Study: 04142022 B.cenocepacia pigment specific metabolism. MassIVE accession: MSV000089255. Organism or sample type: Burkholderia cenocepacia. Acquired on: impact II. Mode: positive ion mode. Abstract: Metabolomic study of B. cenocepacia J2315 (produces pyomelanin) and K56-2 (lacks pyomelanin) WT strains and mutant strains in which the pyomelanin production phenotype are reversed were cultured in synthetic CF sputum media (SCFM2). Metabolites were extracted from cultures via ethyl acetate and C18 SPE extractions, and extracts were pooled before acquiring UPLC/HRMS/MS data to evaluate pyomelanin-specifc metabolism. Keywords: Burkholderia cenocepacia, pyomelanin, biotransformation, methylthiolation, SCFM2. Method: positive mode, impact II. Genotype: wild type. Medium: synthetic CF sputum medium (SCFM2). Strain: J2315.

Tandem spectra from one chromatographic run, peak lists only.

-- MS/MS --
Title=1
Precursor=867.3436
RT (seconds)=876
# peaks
m/z 867.3406 RelativeIntensity 1000
m/z 155.0703 RelativeIntensity 317
m/z 389.1178 RelativeIntensity 76
m/z 824.3183 RelativeIntensity 74
m/z 69.0337 RelativeIntensity 73
m/z 475.1547 RelativeIntensity 64
m/z 241.1070 RelativeIntensity 63
m/z 303.0802 RelativeIntensity 51
m/z 824.8262 RelativeIntensity 49
m/z 695.2689 RelativeIntensity 43
m/z 345.1561 RelativeIntensity 41

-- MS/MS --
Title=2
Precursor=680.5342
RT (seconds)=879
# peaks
m/z 353.2659 RelativeIntensity 1000
m/z 354.2699 RelativeIntensity 220
m/z 350.2581 RelativeIntensity 211
m/z 515.3951 RelativeIntensity 117
m/z 350.7596 RelativeIntensity 83
m/z 515.8959 RelativeIntensity 80
m/z 231.1428 RelativeIntensity 44

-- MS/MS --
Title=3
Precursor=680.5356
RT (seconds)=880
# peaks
m/z 353.2664 RelativeIntensity 1000
m/z 350.2585 RelativeIntensity 207
m/z 354.2699 RelativeIntensity 202
m/z 515.3951 RelativeIntensity 117
m/z 350.7599 RelativeIntensity 87
m/z 515.8967 RelativeIntensity 79
m/z 231.1433 RelativeIntensity 42

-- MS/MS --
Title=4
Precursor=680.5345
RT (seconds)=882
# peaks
m/z 353.2660 RelativeIntensity 1000
m/z 350.2581 RelativeIntensity 231
m/z 354.2699 RelativeIntensity 217
m/z 515.3957 RelativeIntensity 135
m/z 350.7595 RelativeIntensity 91
m/z 515.8972 RelativeIntensity 88

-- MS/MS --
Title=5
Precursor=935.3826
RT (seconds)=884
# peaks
m/z 935.3787 RelativeIntensity 1000
m/z 932.8817 RelativeIntensity 26
m/z 367.1370 RelativeIntensity 22
m/z 453.1731 RelativeIntensity 20
m/z 933.3955 RelativeIntensity 19
m/z 155.0710 RelativeIntensity 16
m/z 932.3719 RelativeIntensity 16
m/z 539.2117 RelativeIntensity 14
m/z 471.1812 RelativeIntensity 14
m/z 385.1480 RelativeIntensity 13
m/z 557.2228 RelativeIntensity 11
m/z 933.8802 RelativeIntensity 10
m/z 883.3560 RelativeIntensity 9
m/z 281.1005 RelativeIntensity 9

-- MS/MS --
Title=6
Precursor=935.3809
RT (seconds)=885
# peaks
m/z 935.3782 RelativeIntensity 1000
m/z 453.1733 RelativeIntensity 34
m/z 932.8755 RelativeIntensity 30
m/z 155.0705 RelativeIntensity 29
m/z 539.2090 RelativeIntensity 28
m/z 367.1363 RelativeIntensity 28
m/z 933.3796 RelativeIntensity 25
m/z 932.3716 RelativeIntensity 24
m/z 385.1469 RelativeIntensity 22
m/z 471.1836 RelativeIntensity 22
m/z 625.2468 RelativeIntensity 17
m/z 69.0333 RelativeIntensity 16
m/z 557.2184 RelativeIntensity 12
m/z 933.8765 RelativeIntensity 11

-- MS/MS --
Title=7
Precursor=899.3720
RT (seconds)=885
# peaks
m/z 899.3679 RelativeIntensity 1000
m/z 896.8605 RelativeIntensity 40
m/z 897.3664 RelativeIntensity 29
m/z 896.3588 RelativeIntensity 27
m/z 155.0697 RelativeIntensity 26
m/z 385.1475 RelativeIntensity 14
m/z 367.1334 RelativeIntensity 13
m/z 847.3444 RelativeIntensity 12
m/z 381.1503 RelativeIntensity 11

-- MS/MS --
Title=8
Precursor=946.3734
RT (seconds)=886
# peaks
m/z 946.3693 RelativeIntensity 1000
m/z 944.3618 RelativeIntensity 93
m/z 943.3626 RelativeIntensity 74
m/z 389.1193 RelativeIntensity 68
m/z 943.8672 RelativeIntensity 67
m/z 903.3525 RelativeIntensity 62
m/z 561.1901 RelativeIntensity 56
m/z 475.1559 RelativeIntensity 55
m/z 944.8625 RelativeIntensity 46
m/z 817.3127 RelativeIntensity 46
m/z 903.8520 RelativeIntensity 43
m/z 281.1001 RelativeIntensity 41
m/z 367.1358 RelativeIntensity 39
m/z 817.8148 RelativeIntensity 38

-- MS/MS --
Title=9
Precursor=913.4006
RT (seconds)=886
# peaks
m/z 155.0702 RelativeIntensity 1000
m/z 241.1074 RelativeIntensity 260
m/z 69.0336 RelativeIntensity 205
m/z 259.1180 RelativeIntensity 135
m/z 910.8576 RelativeIntensity 133
m/z 173.0811 RelativeIntensity 113
m/z 345.1546 RelativeIntensity 112
m/z 910.3569 RelativeIntensity 108
m/z 327.1444 RelativeIntensity 105
m/z 156.0737 RelativeIntensity 94
m/z 911.3608 RelativeIntensity 91
m/z 431.1920 RelativeIntensity 70
m/z 517.2267 RelativeIntensity 43

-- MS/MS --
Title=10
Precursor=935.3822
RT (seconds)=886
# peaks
m/z 935.3771 RelativeIntensity 1000
m/z 539.2102 RelativeIntensity 36
m/z 453.1732 RelativeIntensity 35
m/z 932.8735 RelativeIntensity 34
m/z 155.0702 RelativeIntensity 32
m/z 933.3774 RelativeIntensity 32
m/z 367.1357 RelativeIntensity 30
m/z 932.3697 RelativeIntensity 29
m/z 471.1825 RelativeIntensity 25
m/z 625.2469 RelativeIntensity 24
m/z 557.2205 RelativeIntensity 19
m/z 385.1463 RelativeIntensity 18
m/z 797.3168 RelativeIntensity 14
m/z 711.2823 RelativeIntensity 13

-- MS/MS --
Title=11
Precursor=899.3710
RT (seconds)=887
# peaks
m/z 899.3675 RelativeIntensity 1000
m/z 897.3624 RelativeIntensity 31
m/z 896.8631 RelativeIntensity 30
m/z 896.3589 RelativeIntensity 25
m/z 367.1370 RelativeIntensity 21
m/z 155.0690 RelativeIntensity 19
m/z 453.1721 RelativeIntensity 16
m/z 385.1485 RelativeIntensity 15
m/z 539.2100 RelativeIntensity 12
m/z 471.1839 RelativeIntensity 10
m/z 381.1488 RelativeIntensity 10
m/z 281.0985 RelativeIntensity 10
m/z 761.3067 RelativeIntensity 8
m/z 299.1075 RelativeIntensity 7

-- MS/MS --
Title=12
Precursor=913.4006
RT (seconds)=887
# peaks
m/z 155.0703 RelativeIntensity 1000
m/z 241.1069 RelativeIntensity 260
m/z 69.0334 RelativeIntensity 170
m/z 259.1176 RelativeIntensity 146
m/z 345.1540 RelativeIntensity 142
m/z 910.3591 RelativeIntensity 120
m/z 910.8610 RelativeIntensity 114
m/z 327.1436 RelativeIntensity 103
m/z 173.0811 RelativeIntensity 103
m/z 911.3623 RelativeIntensity 100
m/z 156.0733 RelativeIntensity 90
m/z 431.1908 RelativeIntensity 77
m/z 517.2260 RelativeIntensity 46
m/z 775.3346 RelativeIntensity 43

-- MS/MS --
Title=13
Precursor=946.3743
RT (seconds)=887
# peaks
m/z 946.3682 RelativeIntensity 1000
m/z 943.3614 RelativeIntensity 98
m/z 389.1180 RelativeIntensity 86
m/z 943.8647 RelativeIntensity 86
m/z 944.3581 RelativeIntensity 81
m/z 944.8630 RelativeIntensity 59
m/z 475.1546 RelativeIntensity 59
m/z 367.1356 RelativeIntensity 49
m/z 817.8165 RelativeIntensity 42
m/z 903.8542 RelativeIntensity 42
m/z 903.3520 RelativeIntensity 36
m/z 561.1913 RelativeIntensity 36
m/z 281.0982 RelativeIntensity 35
m/z 774.2956 RelativeIntensity 33

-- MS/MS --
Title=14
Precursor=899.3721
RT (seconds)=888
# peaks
m/z 899.3679 RelativeIntensity 1000
m/z 896.3603 RelativeIntensity 37
m/z 896.8633 RelativeIntensity 36
m/z 367.1364 RelativeIntensity 35
m/z 155.0706 RelativeIntensity 32
m/z 453.1750 RelativeIntensity 29
m/z 897.3583 RelativeIntensity 26
m/z 471.1849 RelativeIntensity 21
m/z 467.1882 RelativeIntensity 19
m/z 385.1479 RelativeIntensity 18
m/z 281.0995 RelativeIntensity 16
m/z 539.2082 RelativeIntensity 16
m/z 69.0336 RelativeIntensity 14
m/z 381.1523 RelativeIntensity 14

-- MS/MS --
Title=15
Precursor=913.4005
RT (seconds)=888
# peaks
m/z 155.0703 RelativeIntensity 1000
m/z 241.1069 RelativeIntensity 266
m/z 69.0333 RelativeIntensity 194
m/z 345.1541 RelativeIntensity 139
m/z 259.1179 RelativeIntensity 138
m/z 910.3571 RelativeIntensity 114
m/z 910.8632 RelativeIntensity 102
m/z 327.1444 RelativeIntensity 100
m/z 173.0806 RelativeIntensity 97
m/z 911.3640 RelativeIntensity 80
m/z 431.1908 RelativeIntensity 79
m/z 156.0737 RelativeIntensity 73
m/z 775.3375 RelativeIntensity 46
m/z 517.2292 RelativeIntensity 41

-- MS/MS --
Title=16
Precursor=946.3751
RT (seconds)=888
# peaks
m/z 946.3698 RelativeIntensity 1000
m/z 944.3616 RelativeIntensity 113
m/z 943.8643 RelativeIntensity 88
m/z 943.3634 RelativeIntensity 88
m/z 389.1193 RelativeIntensity 86
m/z 475.1547 RelativeIntensity 60
m/z 367.1354 RelativeIntensity 49
m/z 944.8636 RelativeIntensity 47
m/z 817.3130 RelativeIntensity 47
m/z 281.1001 RelativeIntensity 41
m/z 903.3498 RelativeIntensity 41
m/z 561.1910 RelativeIntensity 37
m/z 903.8500 RelativeIntensity 32
m/z 774.2997 RelativeIntensity 31

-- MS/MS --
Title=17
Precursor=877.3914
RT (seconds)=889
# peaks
m/z 155.0705 RelativeIntensity 1000
m/z 241.1077 RelativeIntensity 228
m/z 69.0335 RelativeIntensity 213
m/z 259.1182 RelativeIntensity 142
m/z 345.1554 RelativeIntensity 129
m/z 173.0809 RelativeIntensity 120
m/z 156.0742 RelativeIntensity 97
m/z 169.0862 RelativeIntensity 92
m/z 327.1439 RelativeIntensity 82
m/z 431.1922 RelativeIntensity 67
m/z 255.1225 RelativeIntensity 49
m/z 83.0493 RelativeIntensity 44
m/z 875.3524 RelativeIntensity 44
m/z 874.8531 RelativeIntensity 42

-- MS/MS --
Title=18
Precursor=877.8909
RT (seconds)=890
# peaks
m/z 155.0703 RelativeIntensity 1000
m/z 69.0337 RelativeIntensity 209
m/z 241.1082 RelativeIntensity 209
m/z 156.0744 RelativeIntensity 118
m/z 259.1180 RelativeIntensity 114
m/z 173.0816 RelativeIntensity 103
m/z 345.1543 RelativeIntensity 89
m/z 169.0857 RelativeIntensity 82
m/z 327.1436 RelativeIntensity 62
m/z 874.8489 RelativeIntensity 54
m/z 875.3483 RelativeIntensity 51
m/z 431.1895 RelativeIntensity 49
m/z 255.1239 RelativeIntensity 44
m/z 83.0489 RelativeIntensity 40

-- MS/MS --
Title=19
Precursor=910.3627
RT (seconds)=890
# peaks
m/z 910.3582 RelativeIntensity 1000
m/z 155.0705 RelativeIntensity 639
m/z 241.1074 RelativeIntensity 163
m/z 69.0334 RelativeIntensity 137
m/z 259.1175 RelativeIntensity 100
m/z 908.3469 RelativeIntensity 88
m/z 173.0811 RelativeIntensity 86
m/z 867.3376 RelativeIntensity 82
m/z 907.3541 RelativeIntensity 72
m/z 389.1178 RelativeIntensity 71
m/z 345.1561 RelativeIntensity 70
m/z 907.8539 RelativeIntensity 57
m/z 327.1452 RelativeIntensity 51
m/z 367.1350 RelativeIntensity 46

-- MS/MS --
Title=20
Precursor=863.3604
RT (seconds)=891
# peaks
m/z 863.3569 RelativeIntensity 1000
m/z 860.8503 RelativeIntensity 52
m/z 860.3461 RelativeIntensity 35

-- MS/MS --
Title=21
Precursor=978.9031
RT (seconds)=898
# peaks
m/z 978.8985 RelativeIntensity 1000
m/z 975.8970 RelativeIntensity 25
m/z 155.0702 RelativeIntensity 18
m/z 976.4061 RelativeIntensity 17
m/z 453.1753 RelativeIntensity 14
m/z 976.8993 RelativeIntensity 11
m/z 471.1819 RelativeIntensity 11
m/z 367.1350 RelativeIntensity 11
m/z 539.2162 RelativeIntensity 10
m/z 975.3851 RelativeIntensity 10
m/z 385.1468 RelativeIntensity 8
m/z 557.2192 RelativeIntensity 7

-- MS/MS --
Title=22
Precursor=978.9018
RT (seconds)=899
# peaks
m/z 978.8992 RelativeIntensity 1000
m/z 453.1732 RelativeIntensity 26
m/z 155.0705 RelativeIntensity 25
m/z 539.2095 RelativeIntensity 24
m/z 975.8948 RelativeIntensity 22
m/z 976.4018 RelativeIntensity 19
m/z 367.1369 RelativeIntensity 16
m/z 625.2480 RelativeIntensity 15
m/z 471.1834 RelativeIntensity 14
m/z 976.9038 RelativeIntensity 13
m/z 975.3871 RelativeIntensity 11
m/z 385.1460 RelativeIntensity 11
m/z 557.2205 RelativeIntensity 11
m/z 711.2866 RelativeIntensity 10

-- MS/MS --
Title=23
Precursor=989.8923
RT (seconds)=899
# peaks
m/z 989.8896 RelativeIntensity 1000
m/z 987.3818 RelativeIntensity 76
m/z 986.8829 RelativeIntensity 70
m/z 475.1567 RelativeIntensity 53
m/z 389.1174 RelativeIntensity 52
m/z 986.3792 RelativeIntensity 47
m/z 561.1951 RelativeIntensity 44
m/z 987.8807 RelativeIntensity 44
m/z 860.3330 RelativeIntensity 38
m/z 367.1367 RelativeIntensity 38
m/z 817.3123 RelativeIntensity 33
m/z 946.3663 RelativeIntensity 32
m/z 281.0997 RelativeIntensity 29
m/z 817.8185 RelativeIntensity 27

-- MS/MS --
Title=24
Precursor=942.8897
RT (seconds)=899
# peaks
m/z 942.8882 RelativeIntensity 1000
m/z 939.8824 RelativeIntensity 27
m/z 940.3900 RelativeIntensity 18
m/z 453.1735 RelativeIntensity 15
m/z 367.1366 RelativeIntensity 14
m/z 155.0705 RelativeIntensity 13
m/z 471.1832 RelativeIntensity 10
m/z 381.1494 RelativeIntensity 10

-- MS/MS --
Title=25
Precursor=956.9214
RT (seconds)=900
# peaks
m/z 155.0703 RelativeIntensity 1000
m/z 241.1074 RelativeIntensity 287
m/z 69.0334 RelativeIntensity 175
m/z 259.1181 RelativeIntensity 157
m/z 345.1547 RelativeIntensity 156
m/z 953.8801 RelativeIntensity 126
m/z 327.1435 RelativeIntensity 120
m/z 173.0813 RelativeIntensity 105
m/z 431.1907 RelativeIntensity 88
m/z 156.0740 RelativeIntensity 86
m/z 954.3811 RelativeIntensity 66
m/z 953.3752 RelativeIntensity 64
m/z 517.2264 RelativeIntensity 49
m/z 954.8801 RelativeIntensity 40

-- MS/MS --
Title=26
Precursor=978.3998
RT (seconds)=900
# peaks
m/z 978.3971 RelativeIntensity 1000
m/z 155.0703 RelativeIntensity 37
m/z 975.8936 RelativeIntensity 32
m/z 976.3982 RelativeIntensity 29
m/z 975.3907 RelativeIntensity 24
m/z 453.1727 RelativeIntensity 24
m/z 539.2086 RelativeIntensity 21
m/z 471.1828 RelativeIntensity 17
m/z 625.2467 RelativeIntensity 16
m/z 367.1357 RelativeIntensity 15
m/z 385.1465 RelativeIntensity 13
m/z 69.0332 RelativeIntensity 13
m/z 557.2222 RelativeIntensity 10
m/z 711.2838 RelativeIntensity 9

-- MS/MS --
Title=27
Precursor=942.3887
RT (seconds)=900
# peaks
m/z 942.3857 RelativeIntensity 1000
m/z 939.8830 RelativeIntensity 38
m/z 940.3859 RelativeIntensity 28
m/z 939.3782 RelativeIntensity 24
m/z 155.0707 RelativeIntensity 21
m/z 940.8829 RelativeIntensity 14
m/z 367.1354 RelativeIntensity 12
m/z 453.1731 RelativeIntensity 12
m/z 385.1483 RelativeIntensity 11
m/z 471.1828 RelativeIntensity 10
m/z 69.0334 RelativeIntensity 7
m/z 890.3630 RelativeIntensity 5

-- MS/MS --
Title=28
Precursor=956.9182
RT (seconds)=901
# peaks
m/z 155.0703 RelativeIntensity 1000
m/z 241.1074 RelativeIntensity 279
m/z 69.0335 RelativeIntensity 189
m/z 953.8766 RelativeIntensity 148
m/z 259.1180 RelativeIntensity 142
m/z 327.1443 RelativeIntensity 130
m/z 345.1547 RelativeIntensity 129
m/z 173.0811 RelativeIntensity 101
m/z 156.0739 RelativeIntensity 91
m/z 954.3807 RelativeIntensity 83
m/z 431.1915 RelativeIntensity 76
m/z 953.3773 RelativeIntensity 74
m/z 954.8826 RelativeIntensity 58
m/z 517.2277 RelativeIntensity 45

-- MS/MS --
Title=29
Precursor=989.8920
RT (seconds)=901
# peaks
m/z 989.8902 RelativeIntensity 1000
m/z 987.3851 RelativeIntensity 82
m/z 986.8852 RelativeIntensity 81
m/z 986.3854 RelativeIntensity 66
m/z 389.1192 RelativeIntensity 56
m/z 475.1559 RelativeIntensity 52
m/z 987.8814 RelativeIntensity 50
m/z 988.3832 RelativeIntensity 45
m/z 561.1892 RelativeIntensity 42
m/z 946.3701 RelativeIntensity 42
m/z 367.1351 RelativeIntensity 37
m/z 946.8696 RelativeIntensity 37
m/z 860.3331 RelativeIntensity 36
m/z 647.2275 RelativeIntensity 33

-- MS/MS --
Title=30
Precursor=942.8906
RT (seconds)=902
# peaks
m/z 942.8871 RelativeIntensity 1000
m/z 939.8853 RelativeIntensity 32
m/z 155.0706 RelativeIntensity 29
m/z 453.1726 RelativeIntensity 29
m/z 367.1364 RelativeIntensity 28
m/z 471.1825 RelativeIntensity 22
m/z 940.3807 RelativeIntensity 22
m/z 939.3781 RelativeIntensity 17
m/z 385.1474 RelativeIntensity 17
m/z 557.2228 RelativeIntensity 17
m/z 467.1895 RelativeIntensity 15
m/z 539.2098 RelativeIntensity 15
m/z 69.0337 RelativeIntensity 14
m/z 381.1509 RelativeIntensity 13

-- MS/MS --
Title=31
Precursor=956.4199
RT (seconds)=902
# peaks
m/z 155.0702 RelativeIntensity 1000
m/z 241.1071 RelativeIntensity 310
m/z 69.0335 RelativeIntensity 185
m/z 345.1542 RelativeIntensity 157
m/z 259.1173 RelativeIntensity 154
m/z 953.8793 RelativeIntensity 149
m/z 953.3773 RelativeIntensity 140
m/z 327.1441 RelativeIntensity 130
m/z 954.3813 RelativeIntensity 125
m/z 173.0808 RelativeIntensity 107
m/z 156.0736 RelativeIntensity 88
m/z 431.1909 RelativeIntensity 86
m/z 954.8835 RelativeIntensity 52
m/z 517.2273 RelativeIntensity 49

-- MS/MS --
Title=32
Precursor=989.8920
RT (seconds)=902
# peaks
m/z 989.8886 RelativeIntensity 1000
m/z 987.3804 RelativeIntensity 83
m/z 987.8786 RelativeIntensity 77
m/z 986.8803 RelativeIntensity 76
m/z 986.3766 RelativeIntensity 69
m/z 389.1202 RelativeIntensity 57
m/z 475.1557 RelativeIntensity 48
m/z 561.1930 RelativeIntensity 39
m/z 988.3764 RelativeIntensity 37
m/z 946.3706 RelativeIntensity 35
m/z 367.1368 RelativeIntensity 35
m/z 817.3112 RelativeIntensity 31
m/z 860.3364 RelativeIntensity 30
m/z 817.8173 RelativeIntensity 27

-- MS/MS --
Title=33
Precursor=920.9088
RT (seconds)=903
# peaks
m/z 155.0702 RelativeIntensity 1000
m/z 241.1073 RelativeIntensity 281
m/z 69.0333 RelativeIntensity 213
m/z 345.1536 RelativeIntensity 154
m/z 259.1186 RelativeIntensity 146
m/z 173.0806 RelativeIntensity 119
m/z 156.0737 RelativeIntensity 115
m/z 327.1438 RelativeIntensity 99
m/z 169.0859 RelativeIntensity 78
m/z 431.1906 RelativeIntensity 62
m/z 918.3672 RelativeIntensity 56
m/z 917.8675 RelativeIntensity 54
m/z 83.0494 RelativeIntensity 45
m/z 242.1111 RelativeIntensity 45

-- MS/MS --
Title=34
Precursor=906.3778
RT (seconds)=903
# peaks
m/z 906.3766 RelativeIntensity 1000
m/z 903.8745 RelativeIntensity 30
m/z 155.0698 RelativeIntensity 27
m/z 903.3621 RelativeIntensity 26
m/z 453.1718 RelativeIntensity 19
m/z 385.1481 RelativeIntensity 16

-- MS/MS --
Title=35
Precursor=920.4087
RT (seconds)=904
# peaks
m/z 155.0704 RelativeIntensity 1000
m/z 241.1070 RelativeIntensity 213
m/z 69.0335 RelativeIntensity 189
m/z 345.1561 RelativeIntensity 125
m/z 917.8693 RelativeIntensity 111
m/z 259.1174 RelativeIntensity 105
m/z 173.0807 RelativeIntensity 104
m/z 917.3651 RelativeIntensity 102
m/z 169.0863 RelativeIntensity 87
m/z 918.3720 RelativeIntensity 80
m/z 327.1437 RelativeIntensity 76
m/z 156.0737 RelativeIntensity 64
m/z 431.1913 RelativeIntensity 63

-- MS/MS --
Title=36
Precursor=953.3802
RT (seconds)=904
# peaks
m/z 953.3760 RelativeIntensity 1000
m/z 155.0703 RelativeIntensity 546
m/z 241.1082 RelativeIntensity 178
m/z 69.0336 RelativeIntensity 91
m/z 259.1167 RelativeIntensity 87
m/z 345.1536 RelativeIntensity 85
m/z 950.8710 RelativeIntensity 76
m/z 951.3707 RelativeIntensity 70
m/z 327.1452 RelativeIntensity 63
m/z 950.3725 RelativeIntensity 62
m/z 951.8720 RelativeIntensity 60
m/z 389.1191 RelativeIntensity 57
m/z 156.0739 RelativeIntensity 53
m/z 173.0796 RelativeIntensity 53

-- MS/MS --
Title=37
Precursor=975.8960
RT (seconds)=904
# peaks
m/z 975.8949 RelativeIntensity 1000
m/z 155.0708 RelativeIntensity 741
m/z 241.1072 RelativeIntensity 159
m/z 69.0334 RelativeIntensity 147
m/z 453.1718 RelativeIntensity 137
m/z 471.1860 RelativeIntensity 125
m/z 173.0806 RelativeIntensity 125
m/z 259.1163 RelativeIntensity 117
m/z 385.1466 RelativeIntensity 113

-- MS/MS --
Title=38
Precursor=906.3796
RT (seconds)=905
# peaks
m/z 906.3756 RelativeIntensity 1000
m/z 155.0701 RelativeIntensity 32
m/z 904.3708 RelativeIntensity 28
m/z 903.8715 RelativeIntensity 26
m/z 69.0335 RelativeIntensity 13

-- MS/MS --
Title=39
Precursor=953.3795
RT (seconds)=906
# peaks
m/z 953.3787 RelativeIntensity 1000
m/z 155.0702 RelativeIntensity 343
m/z 951.3594 RelativeIntensity 98
m/z 241.1093 RelativeIntensity 81
m/z 950.3723 RelativeIntensity 77
m/z 951.8633 RelativeIntensity 77
m/z 69.0338 RelativeIntensity 47

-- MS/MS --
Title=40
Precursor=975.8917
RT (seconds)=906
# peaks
m/z 155.0703 RelativeIntensity 1000
m/z 975.8900 RelativeIntensity 963

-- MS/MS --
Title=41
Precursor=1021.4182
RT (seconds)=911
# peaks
m/z 1021.4139 RelativeIntensity 1000
m/z 1018.9109 RelativeIntensity 37
m/z 155.0701 RelativeIntensity 26
m/z 1018.4063 RelativeIntensity 25
m/z 1019.4057 RelativeIntensity 24
m/z 1019.9111 RelativeIntensity 16

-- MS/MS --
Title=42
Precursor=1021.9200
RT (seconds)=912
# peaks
m/z 1021.9171 RelativeIntensity 1000
m/z 155.0703 RelativeIntensity 28
m/z 1018.9106 RelativeIntensity 27
m/z 1019.4164 RelativeIntensity 24
m/z 453.1729 RelativeIntensity 16
m/z 1018.4055 RelativeIntensity 14
m/z 539.2116 RelativeIntensity 13
m/z 1019.9253 RelativeIntensity 12
m/z 471.1840 RelativeIntensity 12
m/z 625.2460 RelativeIntensity 10
m/z 1020.4142 RelativeIntensity 10
m/z 557.2181 RelativeIntensity 9
m/z 367.1365 RelativeIntensity 8
m/z 69.0334 RelativeIntensity 8

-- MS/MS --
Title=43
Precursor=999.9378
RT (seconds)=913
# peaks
m/z 155.0704 RelativeIntensity 1000
m/z 241.1073 RelativeIntensity 298
m/z 69.0335 RelativeIntensity 178
m/z 259.1181 RelativeIntensity 139
m/z 345.1543 RelativeIntensity 139
m/z 327.1444 RelativeIntensity 136
m/z 996.8980 RelativeIntensity 121
m/z 156.0741 RelativeIntensity 99
m/z 173.0810 RelativeIntensity 95
m/z 431.1911 RelativeIntensity 79
m/z 997.3990 RelativeIntensity 78
m/z 996.3943 RelativeIntensity 74
m/z 997.9010 RelativeIntensity 43
m/z 517.2288 RelativeIntensity 42

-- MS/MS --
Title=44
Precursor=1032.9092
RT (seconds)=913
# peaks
m/z 1032.9080 RelativeIntensity 1000
m/z 1030.3947 RelativeIntensity 81
m/z 1029.9016 RelativeIntensity 75
m/z 1030.8987 RelativeIntensity 61
m/z 1029.4008 RelativeIntensity 47
m/z 475.1553 RelativeIntensity 36
m/z 1031.4077 RelativeIntensity 35
m/z 561.1924 RelativeIntensity 33
m/z 903.3466 RelativeIntensity 32
m/z 389.1178 RelativeIntensity 31
m/z 989.8931 RelativeIntensity 29
m/z 860.3317 RelativeIntensity 28
m/z 989.3856 RelativeIntensity 27
m/z 903.8497 RelativeIntensity 27

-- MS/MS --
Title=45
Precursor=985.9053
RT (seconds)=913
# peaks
m/z 985.9069 RelativeIntensity 1000
m/z 982.9022 RelativeIntensity 26
m/z 983.4077 RelativeIntensity 22
m/z 155.0710 RelativeIntensity 19
m/z 982.3939 RelativeIntensity 16
m/z 983.9069 RelativeIntensity 12
m/z 367.1360 RelativeIntensity 11
m/z 69.0333 RelativeIntensity 8

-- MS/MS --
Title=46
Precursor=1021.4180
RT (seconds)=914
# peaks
m/z 1021.4148 RelativeIntensity 1000
m/z 1018.9126 RelativeIntensity 38
m/z 155.0705 RelativeIntensity 37
m/z 1019.4229 RelativeIntensity 25
m/z 1018.4066 RelativeIntensity 25
m/z 539.2091 RelativeIntensity 20
m/z 453.1734 RelativeIntensity 17
m/z 1019.9158 RelativeIntensity 13
m/z 471.1854 RelativeIntensity 12
m/z 625.2453 RelativeIntensity 11
m/z 69.0337 RelativeIntensity 10
m/z 557.2205 RelativeIntensity 10
m/z 367.1345 RelativeIntensity 9
m/z 385.1465 RelativeIntensity 7

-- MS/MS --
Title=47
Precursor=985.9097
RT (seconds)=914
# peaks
m/z 985.9059 RelativeIntensity 1000
m/z 982.8974 RelativeIntensity 28
m/z 982.3962 RelativeIntensity 21
m/z 155.0712 RelativeIntensity 21
m/z 983.3990 RelativeIntensity 19
m/z 983.9052 RelativeIntensity 15
m/z 453.1706 RelativeIntensity 9
m/z 471.1834 RelativeIntensity 9
m/z 367.1369 RelativeIntensity 8
m/z 69.0339 RelativeIntensity 8

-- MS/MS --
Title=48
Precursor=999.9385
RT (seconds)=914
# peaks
m/z 155.0702 RelativeIntensity 1000
m/z 241.1070 RelativeIntensity 313
m/z 996.8953 RelativeIntensity 168
m/z 69.0334 RelativeIntensity 161
m/z 327.1445 RelativeIntensity 145
m/z 259.1188 RelativeIntensity 143
m/z 345.1549 RelativeIntensity 141
m/z 996.3968 RelativeIntensity 106
m/z 997.3983 RelativeIntensity 106
m/z 173.0809 RelativeIntensity 95
m/z 156.0739 RelativeIntensity 92
m/z 431.1918 RelativeIntensity 70
m/z 997.9002 RelativeIntensity 67
m/z 413.1805 RelativeIntensity 49

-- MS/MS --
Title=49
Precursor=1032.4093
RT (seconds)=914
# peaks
m/z 1032.4060 RelativeIntensity 1000
m/z 1030.3970 RelativeIntensity 113
m/z 1030.8967 RelativeIntensity 90
m/z 1029.9026 RelativeIntensity 74
m/z 1029.4028 RelativeIntensity 69
m/z 475.1574 RelativeIntensity 43
m/z 389.1198 RelativeIntensity 40
m/z 996.8932 RelativeIntensity 36
m/z 561.1912 RelativeIntensity 35
m/z 996.3973 RelativeIntensity 31
m/z 989.8859 RelativeIntensity 30
m/z 367.1356 RelativeIntensity 27
m/z 860.3340 RelativeIntensity 26
m/z 989.3893 RelativeIntensity 25

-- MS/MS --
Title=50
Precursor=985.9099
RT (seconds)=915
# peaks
m/z 985.9070 RelativeIntensity 1000
m/z 982.9001 RelativeIntensity 33
m/z 155.0705 RelativeIntensity 24
m/z 983.4077 RelativeIntensity 19
m/z 983.9172 RelativeIntensity 14
m/z 982.3961 RelativeIntensity 13
m/z 453.1740 RelativeIntensity 13
m/z 367.1364 RelativeIntensity 12
m/z 69.0336 RelativeIntensity 10
m/z 471.1827 RelativeIntensity 10
m/z 539.2087 RelativeIntensity 10
m/z 385.1444 RelativeIntensity 8
m/z 557.2234 RelativeIntensity 6
m/z 241.1071 RelativeIntensity 6

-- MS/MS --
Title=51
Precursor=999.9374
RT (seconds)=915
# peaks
m/z 155.0704 RelativeIntensity 1000
m/z 241.1075 RelativeIntensity 290
m/z 996.8975 RelativeIntensity 195
m/z 345.1549 RelativeIntensity 169
m/z 327.1440 RelativeIntensity 157
m/z 69.0334 RelativeIntensity 146
m/z 259.1176 RelativeIntensity 138
m/z 996.3960 RelativeIntensity 119
m/z 997.4008 RelativeIntensity 109
m/z 431.1920 RelativeIntensity 101
m/z 173.0811 RelativeIntensity 93
m/z 156.0739 RelativeIntensity 84
m/z 997.9022 RelativeIntensity 69
m/z 517.2275 RelativeIntensity 46

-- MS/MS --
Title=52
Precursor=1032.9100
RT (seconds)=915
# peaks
m/z 1032.9072 RelativeIntensity 1000
m/z 1030.4010 RelativeIntensity 95
m/z 1030.8976 RelativeIntensity 89
m/z 1029.9025 RelativeIntensity 67
m/z 1031.3986 RelativeIntensity 46
m/z 1029.3987 RelativeIntensity 42
m/z 475.1569 RelativeIntensity 42
m/z 389.1173 RelativeIntensity 41
m/z 860.3334 RelativeIntensity 38
m/z 996.3983 RelativeIntensity 34
m/z 561.1928 RelativeIntensity 34
m/z 989.8962 RelativeIntensity 27
m/z 996.8971 RelativeIntensity 26
m/z 647.2272 RelativeIntensity 25

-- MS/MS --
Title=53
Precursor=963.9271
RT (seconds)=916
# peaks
m/z 155.0702 RelativeIntensity 1000
m/z 241.1073 RelativeIntensity 245
m/z 69.0335 RelativeIntensity 182
m/z 259.1182 RelativeIntensity 133
m/z 345.1544 RelativeIntensity 125
m/z 327.1435 RelativeIntensity 100
m/z 173.0808 RelativeIntensity 98
m/z 156.0740 RelativeIntensity 94
m/z 960.8842 RelativeIntensity 85
m/z 169.0864 RelativeIntensity 80
m/z 431.1920 RelativeIntensity 57
m/z 255.1229 RelativeIntensity 47
m/z 961.3870 RelativeIntensity 47
m/z 960.3826 RelativeIntensity 44

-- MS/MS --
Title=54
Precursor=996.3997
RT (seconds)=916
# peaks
m/z 996.3950 RelativeIntensity 1000
m/z 155.0703 RelativeIntensity 834
m/z 241.1071 RelativeIntensity 251
m/z 327.1444 RelativeIntensity 156
m/z 259.1184 RelativeIntensity 137
m/z 345.1548 RelativeIntensity 133
m/z 69.0334 RelativeIntensity 120
m/z 431.1914 RelativeIntensity 99
m/z 993.8932 RelativeIntensity 83
m/z 173.0812 RelativeIntensity 83
m/z 994.3901 RelativeIntensity 68
m/z 993.3915 RelativeIntensity 56
m/z 994.8888 RelativeIntensity 54
m/z 517.2306 RelativeIntensity 47

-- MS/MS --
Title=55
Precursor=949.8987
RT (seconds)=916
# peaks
m/z 949.8966 RelativeIntensity 1000
m/z 946.8860 RelativeIntensity 31
m/z 155.0710 RelativeIntensity 15

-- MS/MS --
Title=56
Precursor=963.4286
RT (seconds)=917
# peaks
m/z 155.0705 RelativeIntensity 1000
m/z 241.1073 RelativeIntensity 266
m/z 69.0337 RelativeIntensity 190
m/z 259.1184 RelativeIntensity 135
m/z 327.1434 RelativeIntensity 125
m/z 173.0813 RelativeIntensity 121
m/z 960.8886 RelativeIntensity 114
m/z 960.3852 RelativeIntensity 107
m/z 345.1553 RelativeIntensity 107
m/z 961.3884 RelativeIntensity 95
m/z 156.0743 RelativeIntensity 92
m/z 169.0867 RelativeIntensity 76
m/z 431.1913 RelativeIntensity 63
m/z 255.1225 RelativeIntensity 43

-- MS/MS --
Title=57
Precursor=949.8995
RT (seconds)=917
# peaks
m/z 949.8964 RelativeIntensity 1000
m/z 946.8917 RelativeIntensity 34
m/z 155.0706 RelativeIntensity 24
m/z 947.3911 RelativeIntensity 18

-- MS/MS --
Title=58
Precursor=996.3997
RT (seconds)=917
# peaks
m/z 996.3956 RelativeIntensity 1000
m/z 155.0708 RelativeIntensity 339
m/z 241.1073 RelativeIntensity 126
m/z 994.3904 RelativeIntensity 100
m/z 993.3878 RelativeIntensity 79
m/z 993.8871 RelativeIntensity 77
m/z 345.1560 RelativeIntensity 72
m/z 994.8871 RelativeIntensity 59
m/z 327.1438 RelativeIntensity 59
m/z 259.1178 RelativeIntensity 49
m/z 69.0333 RelativeIntensity 46
m/z 953.3767 RelativeIntensity 41
m/z 431.1917 RelativeIntensity 39
m/z 475.1551 RelativeIntensity 39

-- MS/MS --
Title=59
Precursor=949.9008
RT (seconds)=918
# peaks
m/z 949.8956 RelativeIntensity 1000
m/z 946.8919 RelativeIntensity 32
m/z 155.0705 RelativeIntensity 23
m/z 947.3900 RelativeIntensity 17
m/z 367.1369 RelativeIntensity 13
m/z 385.1432 RelativeIntensity 12
m/z 453.1722 RelativeIntensity 12

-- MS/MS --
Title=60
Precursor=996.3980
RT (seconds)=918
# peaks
m/z 996.3951 RelativeIntensity 1000
m/z 155.0706 RelativeIntensity 273
m/z 994.3837 RelativeIntensity 115
m/z 993.3903 RelativeIntensity 96
m/z 241.1068 RelativeIntensity 87
m/z 993.8956 RelativeIntensity 86
m/z 994.8893 RelativeIntensity 71
m/z 953.8821 RelativeIntensity 52
m/z 69.0330 RelativeIntensity 48
m/z 960.8843 RelativeIntensity 46
m/z 960.3884 RelativeIntensity 44
m/z 327.1450 RelativeIntensity 42
m/z 475.1583 RelativeIntensity 42
m/z 367.1355 RelativeIntensity 41
